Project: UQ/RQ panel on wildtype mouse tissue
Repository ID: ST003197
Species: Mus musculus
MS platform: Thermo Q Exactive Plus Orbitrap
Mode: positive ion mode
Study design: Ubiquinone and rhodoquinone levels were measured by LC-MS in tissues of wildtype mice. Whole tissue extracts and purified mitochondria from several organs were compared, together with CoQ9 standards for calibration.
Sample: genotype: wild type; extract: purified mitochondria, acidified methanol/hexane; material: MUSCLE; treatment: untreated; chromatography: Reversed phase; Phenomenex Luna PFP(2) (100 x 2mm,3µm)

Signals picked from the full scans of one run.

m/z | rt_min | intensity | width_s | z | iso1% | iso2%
611.458 | 4.61 | 1.3e5 | 5 | 1 | 47 | 13
939.834 | 4.61 | 1.3e5 | 5 | 1 | 50 | 14
662.596 | 4.61 | 1.2e5 | 4 | - | - | -
908.754 | 4.61 | 5.3e4 | 7 | - | - | -
742.466 | 4.62 | 9.0e4 | 3 | - | - | -
822.712 | 4.62 | 8.6e4 | 6 | - | - | -
769.484 | 4.62 | 7.9e4 | 2 | 1 | 48 | -
733.554 | 4.62 | 7.1e4 | 9 | - | - | -
714.601 | 4.62 | 6.9e4 | 4 | - | - | -
863.618 | 4.63 | 7.5e4 | 5 | - | - | -
647.423 | 4.64 | 5.0e5 | 2 | 1 | 49 | 26
916.748 | 4.64 | 1.8e5 | 3 | 1 | 62 | 31
850.675 | 4.64 | 1.5e5 | 5 | 1 | 54 | -
720.638 | 4.64 | 9.6e4 | 4 | - | - | -
800.636 | 4.64 | 5.8e4 | 3 | - | - | -
833.589 | 4.65 | 1.5e5 | 5 | - | - | -
618.569 | 4.65 | 1.4e5 | 4 | - | - | -
778.689 | 4.65 | 9.7e4 | 4 | - | - | -
861.626 | 4.65 | 8.1e4 | 4 | - | - | -
766.536 | 4.65 | 7.2e4 | 3 | 1 | 55 | -
644.586 | 4.65 | 5.4e4 | 4 | - | - | -
926.271 | 4.65 | 5.4e4 | 3 | - | - | -
796.534 | 4.65 | 5.3e4 | 5 | - | - | -
935.741 | 4.65 | 5.1e4 | 5 | - | - | -
907.715 | 4.66 | 8.2e4 | 11 | - | - | -
689.506 | 4.66 | 7.1e4 | 4 | - | - | -
924.268 | 4.66 | 5.5e4 | 4 | - | - | -
623.386 | 4.67 | 9.9e5 | 3 | 1 | 46 | 13
752.527 | 4.67 | 3.0e5 | 9 | - | - | -
625.476 | 4.67 | 1.6e5 | 4 | 1 | 59 | -
893.701 | 4.67 | 1.1e5 | 7 | - | - | -
676.611 | 4.67 | 7.9e4 | 3 | 1 | 45 | -
707.503 | 4.67 | 7.8e4 | 8 | - | - | -
807.404 | 4.68 | 3.5e5 | 5 | 1 | 72 | -
810.684 | 4.68 | 1.8e5 | 5 | 1 | 52 | -
828.694 | 4.68 | 1.6e5 | 10 | - | - | -
798.366 | 4.68 | 1.5e5 | 6 | 1 | 75 | 44
920.725 | 4.68 | 6.9e4 | 17 | - | - | -
975.769 | 4.69 | 2.9e5 | 7 | 1 | 75 | 27
680.233 | 4.69 | 2.7e5 | 5 | 1 | 49 | -
797.379 | 4.69 | 2.4e5 | 5 | - | - | -
806.406 | 4.69 | 2.4e5 | 5 | - | - | -
663.821 | 4.69 | 1.8e5 | 3 | 3 | 111 | -
692.401 | 4.69 | 1.4e5 | 4 | - | - | -
766.378 | 4.69 | 1.3e5 | 5 | 1 | 56 | -
663.955 | 4.69 | 1.1e5 | 4 | - | - | -
712.423 | 4.69 | 1.0e5 | 3 | 2 | 109 | -
721.504 | 4.69 | 1.0e5 | 9 | - | - | -
692.918 | 4.69 | 8.0e4 | 3 | - | - | -
817.464 | 4.69 | 7.9e4 | 6 | - | - | -
606.384 | 4.69 | 7.7e4 | 5 | - | - | -
811.349 | 4.69 | 7.7e4 | 6 | 3 | 120 | -
841.662 | 4.69 | 5.9e4 | 6 | - | - | -
663.454 | 4.70 | 1.9e8 | 3 | 1 | 46 | 11
680.479 | 4.70 | 4.5e7 | 5 | 1 | 47 | 11
708.510 | 4.70 | 1.4e7 | 7 | 1 | 48 | 13
685.434 | 4.70 | 1.1e7 | 3 | 1 | 45 | 11
701.408 | 4.70 | 9.6e6 | 3 | 1 | 48 | 19
607.391 | 4.70 | 7.0e6 | 3 | 1 | 45 | 9
736.541 | 4.70 | 7.0e6 | 5 | 1 | 53 | 14
750.521 | 4.70 | 1.5e6 | 9 | 1 | 51 | -
663.220 | 4.70 | 1.3e6 | 3 | 1 | 44 | -
663.688 | 4.70 | 1.3e6 | 3 | 1 | 47 | -
792.602 | 4.70 | 9.0e5 | 5 | 1 | 62 | -
731.490 | 4.70 | 6.5e5 | 9 | - | - | -
732.940 | 4.70 | 6.2e5 | 3 | 2 | 90 | -
836.569 | 4.70 | 4.4e5 | 7 | 1 | 61 | 24
663.755 | 4.70 | 4.3e5 | 3 | 1 | 45 | -
663.153 | 4.70 | 3.9e5 | 3 | 1 | 52 | -
764.568 | 4.70 | 3.1e5 | 6 | 1 | 44 | -
722.516 | 4.70 | 3.0e5 | 13 | 1 | 58 | -
680.724 | 4.70 | 2.5e5 | 5 | 1 | 60 | -
641.367 | 4.70 | 2.4e5 | 61 | 1 | 35 | -
663.088 | 4.70 | 2.2e5 | 3 | 1 | 54 | -
729.413 | 4.70 | 1.7e5 | 7 | 1 | 44 | -
796.377 | 4.70 | 1.6e5 | 5 | - | - | -
773.440 | 4.70 | 1.6e5 | 4 | - | - | -
906.714 | 4.70 | 1.4e5 | 9 | - | - | -
892.690 | 4.70 | 1.3e5 | 6 | - | - | -
706.499 | 4.70 | 1.2e5 | 11 | - | - | -
819.589 | 4.70 | 1.2e5 | 5 | 1 | 47 | -
850.668 | 4.70 | 1.2e5 | 5 | 1 | 49 | -
662.954 | 4.70 | 1.2e5 | 3 | - | - | -
633.417 | 4.70 | 1.0e5 | 3 | - | - | -
681.676 | 4.70 | 8.8e4 | 5 | - | - | -
681.287 | 4.70 | 8.6e4 | 5 | - | - | -
735.653 | 4.70 | 7.1e4 | 4 | - | - | -
832.529 | 4.70 | 6.1e4 | 5 | - | - | -
765.380 | 4.70 | 5.8e4 | 3 | - | - | -
670.413 | 4.70 | 5.4e4 | 5 | - | - | -
682.360 | 4.70 | 5.2e4 | 5 | - | - | -
726.460 | 4.71 | 2.1e6 | 3 | 1 | 51 | 12
762.555 | 4.71 | 7.1e5 | 8 | 1 | 50 | -
752.950 | 4.71 | 1.6e5 | 3 | - | - | -
663.888 | 4.71 | 1.6e5 | 3 | - | - | -
753.952 | 4.71 | 1.6e5 | 3 | - | - | -
708.767 | 4.71 | 9.9e4 | 6 | - | - | -
713.433 | 4.71 | 9.4e4 | 6 | - | - | -
614.625 | 4.71 | 6.9e4 | 14 | - | - | -
830.695 | 4.71 | 6.4e4 | 10 | - | - | -
785.506 | 4.71 | 5.1e4 | 4 | - | - | -
812.698 | 4.72 | 3.3e5 | 4 | 1 | 54 | -
815.647 | 4.72 | 6.6e4 | 6 | - | - | -
774.560 | 4.73 | 1.2e5 | 8 | 1 | 78 | 57
734.651 | 4.73 | 9.6e4 | 5 | - | - | -
810.359 | 4.73 | 6.2e4 | 2 | - | - | -
852.375 | 4.73 | 5.8e4 | 3 | - | - | -
850.378 | 4.73 | 5.6e4 | 5 | - | - | -
894.720 | 4.73 | 5.3e4 | 10 | - | - | -
780.559 | 4.73 | 5.1e4 | 3 | - | - | -
936.773 | 4.74 | 7.3e4 | 5 | - | - | -
732.493 | 4.75 | 2.9e5 | 3 | 1 | 24 | -
632.576 | 4.75 | 1.6e5 | 4 | 1 | 52 | 16
647.457 | 4.75 | 1.3e5 | 2 | - | - | -
861.625 | 4.75 | 8.3e4 | 5 | - | - | -
766.535 | 4.75 | 6.2e4 | 8 | - | - | -
792.591 | 4.76 | 2.4e5 | 4 | - | - | -
833.594 | 4.76 | 1.7e5 | 8 | - | - | -
613.472 | 4.76 | 1.3e5 | 4 | - | - | -
614.479 | 4.76 | 8.5e4 | 5 | 1 | 27 | -
757.636 | 4.76 | 8.1e4 | 5 | - | - | -
600.556 | 4.76 | 8.1e4 | 5 | 1 | 58 | -
782.649 | 4.76 | 6.8e4 | 5 | 1 | 65 | -
810.695 | 4.76 | 5.6e4 | 9 | - | - | -
862.615 | 4.76 | 5.2e4 | 3 | - | - | -
761.585 | 4.77 | 1.4e5 | 5 | - | - | -
690.626 | 4.77 | 1.4e5 | 4 | 1 | 42 | -
756.636 | 4.77 | 1.2e5 | 5 | 1 | 61 | -
784.667 | 4.77 | 8.9e4 | 4 | 1 | 67 | -
730.575 | 4.77 | 5.3e4 | 3 | - | - | -
639.490 | 4.77 | 5.1e4 | 4 | - | - | -
897.742 | 4.78 | 5.0e4 | 8 | 1 | 74 | -
625.476 | 4.79 | 1.8e5 | 5 | 1 | 45 | -
748.679 | 4.79 | 1.0e5 | 5 | - | - | -
658.502 | 4.79 | 6.4e4 | 4 | 1 | 47 | -
791.542 | 4.79 | 6.3e4 | 4 | - | - | -
769.567 | 4.79 | 5.5e4 | 2 | - | - | -
869.711 | 4.79 | 5.4e4 | 31 | - | - | -
749.673 | 4.79 | 5.2e4 | 4 | - | - | -
829.677 | 4.80 | 5.9e4 | 4 | - | - | -
786.606 | 4.80 | 5.8e4 | 2 | - | - | -
677.469 | 4.81 | 2.2e5 | 3 | 1 | 69 | 28
694.495 | 4.81 | 1.6e5 | 3 | 1 | 47 | -
705.501 | 4.81 | 8.7e4 | 4 | - | - | -
703.536 | 4.82 | 6.8e4 | 4 | - | - | -
624.607 | 4.82 | 5.3e4 | 6 | - | - | -
627.490 | 4.83 | 2.7e5 | 2 | 1 | 61 | 19
646.605 | 4.83 | 2.5e5 | 5 | 1 | 46 | 15
700.551 | 4.83 | 1.2e5 | 2 | - | - | -
614.575 | 4.83 | 9.3e4 | 4 | - | - | -
745.611 | 4.83 | 5.9e4 | 6 | - | - | -
848.741 | 4.83 | 5.8e4 | 5 | - | - | -
636.624 | 4.83 | 5.0e4 | 5 | - | - | -
653.505 | 4.84 | 1.7e5 | 4 | 1 | 44 | -
615.580 | 4.84 | 9.4e4 | 25 | 1 | 46 | -
644.497 | 4.84 | 5.5e4 | 133 | 1 | 54 | -
843.685 | 4.84 | 5.3e4 | 10 | - | - | -
631.567 | 4.84 | 5.2e4 | 13 | - | - | -
738.533 | 4.85 | 1.5e5 | 6 | 1 | 17 | -
704.644 | 4.85 | 1.2e5 | 4 | 1 | 49 | -
764.658 | 4.85 | 1.1e5 | 3 | 1 | 53 | -
795.605 | 4.85 | 8.7e4 | 4 | - | - | -
780.605 | 4.85 | 8.2e4 | 3 | 1 | 67 | -
842.674 | 4.85 | 5.8e4 | 9 | - | - | -
860.684 | 4.85 | 5.0e4 | 9 | - | - | -
752.586 | 4.86 | 2.3e5 | 3 | 1 | 56 | -
769.588 | 4.86 | 1.1e5 | 4 | 1 | 55 | -
735.553 | 4.86 | 1.1e5 | 3 | - | - | -
743.590 | 4.86 | 6.5e4 | 6 | - | - | -
837.562 | 4.86 | 5.6e4 | 6 | - | - | -
892.688 | 4.86 | 5.5e4 | 6 | - | - | -
791.670 | 4.86 | 5.4e4 | 4 | - | - | -
802.426 | 4.88 | 1.2e5 | 3 | 1 | 78 | 17
801.425 | 4.88 | 9.5e4 | 3 | - | - | -
762.683 | 4.88 | 5.1e4 | 7 | 1 | 51 | -
789.617 | 4.89 | 5.8e4 | 6 | - | - | -
602.574 | 4.91 | 2.1e5 | 4 | - | - | -
628.593 | 4.91 | 7.7e4 | 6 | - | - | -
998.289 | 4.92 | 1.6e5 | 4 | 1 | 73 | -
660.615 | 4.92 | 1.5e5 | 4 | 1 | 51 | 18
686.641 | 4.94 | 5.7e4 | 5 | - | - | -
608.600 | 4.96 | 2.6e5 | 5 | 1 | 51 | -
636.635 | 4.96 | 9.1e4 | 12 | - | - | -
718.667 | 4.96 | 5.4e4 | 5 | 1 | 64 | -
750.408 | 4.97 | 5.8e5 | 4 | 1 | 55 | 58
647.460 | 4.97 | 3.7e5 | 4 | 1 | 47 | 14
613.544 | 4.97 | 1.1e5 | 4 | 1 | 28 | -
653.508 | 4.97 | 9.2e4 | 5 | - | - | -
605.528 | 4.97 | 5.7e4 | 15 | - | - | -
709.385 | 4.98 | 6.6e4 | 4 | 1 | 46 | -
730.424 | 4.99 | 7.0e4 | 6 | - | - | -
610.185 | 5.00 | 5.5e6 | 4 | 1 | 60 | 45
603.523 | 5.00 | 4.1e5 | 15 | - | - | -
631.114 | 5.00 | 2.2e5 | 4 | 1 | 57 | 50
897.735 | 5.00 | 5.1e4 | 7 | - | - | -
610.627 | 5.02 | 6.0e5 | 14 | 1 | 43 | -
727.578 | 5.02 | 2.5e5 | 2 | 1 | 60 | -
728.578 | 5.02 | 1.3e5 | 5 | - | - | -
642.606 | 5.02 | 7.6e4 | 5 | 1 | 45 | 19
773.637 | 5.02 | 7.4e4 | 6 | - | - | -
638.661 | 5.03 | 2.1e5 | 15 | 1 | 43 | -
616.587 | 5.03 | 2.1e5 | 5 | 1 | 40 | -
604.526 | 5.03 | 1.6e5 | 15 | - | - | -
766.659 | 5.03 | 1.5e5 | 5 | 1 | 53 | -
772.624 | 5.03 | 1.4e5 | 4 | - | - | -
745.595 | 5.03 | 1.3e5 | 5 | - | - | -
771.611 | 5.03 | 1.3e5 | 5 | - | - | -
792.683 | 5.03 | 1.2e5 | 4 | 1 | 51 | -
740.644 | 5.03 | 1.1e5 | 5 | 1 | 61 | 24
744.597 | 5.03 | 6.7e4 | 4 | - | - | -
909.707 | 5.03 | 5.6e4 | 12 | 1 | 81 | -
761.575 | 5.03 | 5.5e4 | 6 | - | - | -
612.616 | 5.04 | 1.1e5 | 38 | - | - | -
797.631 | 5.04 | 1.0e5 | 4 | 1 | 66 | -
674.634 | 5.04 | 6.7e4 | 6 | 1 | 56 | 29
655.523 | 5.05 | 7.0e4 | 6 | - | - | -
656.523 | 5.05 | 5.5e4 | 5 | - | - | -
648.631 | 5.06 | 3.5e5 | 4 | 1 | 48 | 16
631.632 | 5.06 | 1.0e5 | 4 | - | - | -
670.618 | 5.06 | 5.2e4 | 6 | 1 | 69 | -
630.618 | 5.07 | 2.3e5 | 7 | - | - | -
652.636 | 5.07 | 1.0e5 | 15 | - | - | -
883.690 | 5.09 | 6.2e4 | 12 | - | - | -
770.653 | 5.10 | 5.4e4 | 6 | - | - | -
698.562 | 5.11 | 1.6e5 | 3 | 1 | 53 | 20
622.617 | 5.11 | 1.2e5 | 6 | 1 | 49 | 24
604.607 | 5.11 | 6.3e4 | 6 | 1 | 48 | -
743.626 | 5.11 | 5.8e4 | 4 | - | - | -
641.587 | 5.14 | 5.4e4 | 10 | - | - | -
867.677 | 5.15 | 8.1e4 | 2 | 1 | 74 | -
928.733 | 5.15 | 6.7e4 | 4 | 1 | 77 | 48
669.539 | 5.15 | 6.0e4 | 4 | - | - | -
744.590 | 5.16 | 6.1e4 | 4 | - | - | -
686.435 | 5.17 | 8.0e4 | 18 | - | - | -
912.733 | 5.17 | 5.2e4 | 7 | - | - | -
893.705 | 5.19 | 7.8e4 | 31 | - | - | -
917.712 | 5.21 | 5.0e4 | 26 | - | - | -
945.748 | 5.23 | 5.5e4 | 11 | - | - | -
912.746 | 5.23 | 5.0e4 | 10 | - | - | -
682.486 | 5.24 | 6.4e4 | 33 | - | - | -
906.789 | 5.24 | 5.0e4 | 7 | - | - | -
970.758 | 5.25 | 8.0e4 | 7 | 1 | 69 | -
911.723 | 5.25 | 6.2e4 | 27 | - | - | -
980.279 | 5.27 | 1.4e5 | 36 | 1 | 93 | 85
944.743 | 5.27 | 8.9e4 | 10 | - | - | -
637.634 | 5.27 | 5.1e4 | 14 | - | - | -
650.647 | 5.28 | 1.8e5 | 6 | 1 | 46 | -
678.678 | 5.28 | 5.8e4 | 12 | 1 | 50 | -
655.602 | 5.29 | 1.0e5 | 6 | - | - | -
633.628 | 5.29 | 8.0e4 | 6 | 1 | 48 | 17
684.204 | 5.34 | 3.4e6 | 4 | 1 | 65 | 52
638.659 | 5.36 | 2.3e5 | 14 | 1 | 43 | 8
705.132 | 5.36 | 1.5e5 | 4 | 1 | 63 | 61
631.548 | 5.36 | 1.2e5 | 12 | 1 | 34 | -
615.580 | 5.37 | 1.2e6 | 12 | 1 | 44 | 10
897.732 | 5.37 | 6.3e4 | 23 | - | - | -
793.613 | 5.38 | 3.0e5 | 4 | - | - | -
794.616 | 5.38 | 2.6e5 | 4 | 1 | 42 | -
917.702 | 5.38 | 5.1e4 | 8 | - | - | -
726.597 | 5.39 | 1.4e5 | 4 | 1 | 54 | 17
771.656 | 5.39 | 6.1e4 | 4 | 1 | 59 | -
679.460 | 5.39 | 5.3e4 | 6 | - | - | -
685.433 | 5.40 | 1.7e5 | 59 | - | - | -
647.422 | 5.40 | 1.5e5 | 4 | 1 | 55 | 24
869.720 | 5.40 | 9.3e4 | 17 | 1 | 65 | 45
892.711 | 5.40 | 6.2e4 | 10 | - | - | -
695.442 | 5.40 | 5.0e4 | 4 | 1 | 39 | -
896.735 | 5.41 | 7.2e4 | 16 | - | - | -
919.722 | 5.41 | 5.6e4 | 29 | - | - | -
886.744 | 5.41 | 5.3e4 | 19 | - | - | -
628.376 | 5.42 | 2.6e5 | 4 | 1 | 41 | 10
666.696 | 5.42 | 6.2e4 | 10 | 1 | 47 | -
890.788 | 5.42 | 6.1e4 | 13 | - | - | -
914.791 | 5.42 | 5.3e4 | 10 | - | - | -
864.775 | 5.42 | 5.1e4 | 14 | - | - | -
867.708 | 5.44 | 8.5e4 | 12 | - | - | -
862.758 | 5.44 | 7.6e4 | 9 | 1 | 60 | -
841.696 | 5.44 | 5.0e4 | 33 | 1 | 61 | -
977.723 | 5.47 | 7.7e4 | 9 | 1 | 67 | -
699.597 | 5.48 | 2.4e5 | 6 | 1 | 48 | 20
972.773 | 5.48 | 1.4e5 | 8 | 1 | 60 | 26
721.581 | 5.48 | 1.0e5 | 5 | 1 | 29 | -
632.644 | 5.48 | 7.5e4 | 7 | 1 | 55 | -
888.773 | 5.48 | 7.2e4 | 10 | 1 | 57 | -
918.753 | 5.49 | 1.3e5 | 7 | 1 | 81 | -
893.719 | 5.49 | 1.1e5 | 12 | - | - | -
944.765 | 5.50 | 1.4e5 | 5 | 1 | 70 | 45
892.733 | 5.50 | 1.0e5 | 6 | - | - | -
897.709 | 5.50 | 5.3e4 | 2 | - | - | -
923.723 | 5.50 | 5.2e4 | 4 | 1 | 70 | -
833.583 | 5.57 | 1.4e5 | 5 | 1 | 53 | 37
812.656 | 5.58 | 3.5e5 | 6 | 1 | 66 | 22
795.629 | 5.58 | 3.4e5 | 5 | 1 | 56 | 17
817.606 | 5.58 | 1.9e5 | 4 | 1 | 64 | 24
899.711 | 5.60 | 9.3e4 | 20 | 1 | 58 | 30
873.691 | 5.60 | 6.2e4 | 12 | - | - | -
868.739 | 5.61 | 1.1e5 | 13 | - | - | -
842.718 | 5.61 | 8.5e4 | 10 | 1 | 62 | -
894.749 | 5.62 | 1.9e5 | 20 | - | - | -
919.718 | 5.66 | 5.5e4 | 12 | - | - | -
872.748 | 5.69 | 5.4e4 | 12 | - | - | -
893.704 | 5.70 | 9.1e4 | 12 | - | - | -
869.730 | 5.72 | 9.0e4 | 27 | - | - | -
890.796 | 5.72 | 6.3e4 | 13 | - | - | -
679.457 | 5.72 | 5.4e4 | 4 | - | - | -
647.421 | 5.73 | 1.2e5 | 6 | 1 | 53 | 24
692.695 | 5.73 | 9.9e4 | 7 | 1 | 51 | 24
697.649 | 5.76 | 7.3e4 | 8 | 1 | 46 | 14
864.778 | 5.77 | 5.0e4 | 21 | - | - | -
895.742 | 5.80 | 1.6e5 | 26 | - | - | -
915.677 | 5.82 | 6.8e4 | 9 | 1 | 47 | -
615.585 | 5.82 | 6.4e4 | 55 | - | - | -
946.787 | 5.84 | 2.0e5 | 6 | 1 | 67 | 51
920.771 | 5.85 | 3.0e5 | 7 | 1 | 79 | -
967.710 | 5.85 | 8.2e4 | 6 | 1 | 65 | 50
951.741 | 5.85 | 7.4e4 | 6 | 1 | 67 | 64
925.726 | 5.86 | 1.4e5 | 7 | 1 | 66 | -
941.695 | 5.86 | 1.2e5 | 8 | 1 | 66 | -
870.754 | 5.94 | 3.5e5 | 10 | 1 | 62 | 28
876.706 | 5.94 | 1.1e5 | 9 | 1 | 34 | -
849.692 | 5.94 | 1.1e5 | 8 | 1 | 61 | 22
896.768 | 5.95 | 4.4e5 | 8 | 1 | 67 | -
901.722 | 5.95 | 2.3e5 | 7 | 1 | 70 | 22
844.741 | 5.95 | 2.2e5 | 8 | 1 | 58 | 23
818.723 | 5.95 | 9.6e4 | 6 | 1 | 55 | -
823.675 | 5.95 | 5.5e4 | 7 | 1 | 66 | -
866.661 | 5.97 | 6.4e4 | 9 | 1 | 78 | -
839.640 | 5.97 | 5.2e4 | 7 | - | - | -
917.694 | 5.98 | 2.4e5 | 7 | 1 | 59 | -
891.676 | 5.98 | 2.1e5 | 9 | 1 | 61 | -
614.627 | 5.98 | 7.3e4 | 148 | - | - | -
875.707 | 5.99 | 1.8e5 | 10 | - | - | -
779.151 | 6.00 | 8.0e4 | 7 | 1 | 76 | 74
758.223 | 6.01 | 1.9e6 | 7 | 1 | 74 | 62
923.782 | 6.10 | 1.1e5 | 23 | - | - | -
615.574 | 6.21 | 6.6e4 | 7 | - | - | -
880.721 | 6.22 | 5.0e4 | 5 | 1 | 67 | -
948.803 | 6.28 | 9.9e4 | 7 | 1 | 74 | 68
953.756 | 6.28 | 5.5e4 | 7 | 1 | 71 | -
969.726 | 6.29 | 5.7e4 | 7 | 1 | 65 | 57
922.788 | 6.30 | 1.9e5 | 7 | 1 | 76 | 55
927.739 | 6.30 | 1.1e5 | 7 | 1 | 65 | 58
943.713 | 6.31 | 1.4e5 | 6 | 1 | 62 | 49
685.422 | 6.31 | 1.2e5 | 10 | - | - | -
666.611 | 6.31 | 5.9e4 | 19 | - | - | -
640.590 | 6.32 | 2.3e5 | 31 | 1 | 45 | -
898.786 | 6.37 | 5.2e5 | 9 | 1 | 63 | 28
919.713 | 6.37 | 3.6e5 | 9 | 1 | 61 | 32
612.607 | 6.37 | 6.4e4 | 15 | - | - | -
903.740 | 6.39 | 5.0e5 | 7 | 1 | 62 | 22
610.573 | 6.39 | 1.2e5 | 12 | - | - | -
734.742 | 6.39 | 6.1e4 | 8 | 1 | 55 | 17
901.814 | 6.39 | 5.5e4 | 7 | - | - | -
893.699 | 6.40 | 4.1e5 | 10 | 1 | 60 | 35
877.726 | 6.41 | 5.8e5 | 7 | 1 | 60 | -
846.756 | 6.41 | 2.9e5 | 9 | 1 | 60 | 25
851.711 | 6.41 | 2.9e5 | 7 | 1 | 60 | 18
867.682 | 6.41 | 1.8e5 | 9 | 1 | 61 | -
879.747 | 6.41 | 1.0e5 | 7 | - | - | -
872.772 | 6.42 | 5.6e5 | 10 | 1 | 60 | 25
935.689 | 6.42 | 5.6e4 | 14 | 1 | 69 | 66
825.696 | 6.43 | 9.1e4 | 9 | 1 | 61 | 25
820.738 | 6.45 | 1.2e5 | 8 | 1 | 62 | 26
841.666 | 6.45 | 9.3e4 | 9 | 1 | 66 | 37
638.607 | 6.50 | 1.8e5 | 44 | - | - | -
668.621 | 6.52 | 3.1e5 | 44 | 1 | 45 | 12
664.621 | 6.52 | 5.3e4 | 43 | - | - | -
685.432 | 6.57 | 1.3e5 | 22 | - | - | -
697.655 | 6.57 | 9.8e4 | 42 | - | - | -
925.812 | 6.59 | 6.6e4 | 14 | - | - | -
639.610 | 6.65 | 8.5e4 | 46 | - | - | -
860.775 | 6.65 | 5.4e4 | 8 | 1 | 61 | -
612.611 | 6.66 | 9.6e4 | 78 | 1 | 45 | -
879.631 | 6.66 | 6.4e4 | 16 | 1 | 71 | -
686.429 | 6.66 | 5.2e4 | 148 | 1 | 21 | -
907.700 | 6.66 | 5.1e4 | 4 | 1 | 61 | -
881.680 | 6.66 | 5.0e4 | 5 | 1 | 39 | -
696.651 | 6.83 | 2.0e5 | 42 | - | - | -
900.804 | 6.86 | 3.5e5 | 9 | 1 | 62 | -
921.731 | 6.87 | 4.1e5 | 8 | 1 | 62 | 30
905.758 | 6.88 | 5.4e5 | 7 | 1 | 64 | 21
874.787 | 6.91 | 4.7e5 | 9 | 1 | 59 | 27
879.751 | 6.92 | 7.5e5 | 7 | 1 | 60 | 19
895.715 | 6.92 | 5.0e5 | 9 | 1 | 59 | 29
937.701 | 6.92 | 6.8e4 | 12 | 1 | 66 | 55
832.242 | 6.96 | 9.9e5 | 9 | 1 | 81 | 71
869.700 | 6.96 | 2.6e5 | 10 | 1 | 62 | 29
853.727 | 6.97 | 3.9e5 | 9 | 1 | 61 | 18
685.417 | 6.98 | 9.0e4 | 8 | - | - | -
848.772 | 7.00 | 2.3e5 | 10 | 1 | 62 | 27
666.640 | 7.00 | 1.7e5 | 36 | 1 | 45 | -
911.691 | 7.00 | 5.0e4 | 18 | 1 | 72 | 57
827.713 | 7.01 | 1.0e5 | 8 | 1 | 59 | 18
822.758 | 7.01 | 7.5e4 | 8 | 1 | 66 | 20
843.686 | 7.01 | 6.9e4 | 9 | 1 | 63 | 23
615.586 | 7.13 | 6.0e4 | 25 | - | - | -
615.574 | 7.22 | 5.8e4 | 6 | - | - | -
893.713 | 7.24 | 5.0e4 | 4 | - | - | -
685.433 | 7.28 | 9.9e4 | 28 | - | - | -
615.574 | 7.36 | 5.9e4 | 6 | - | - | -
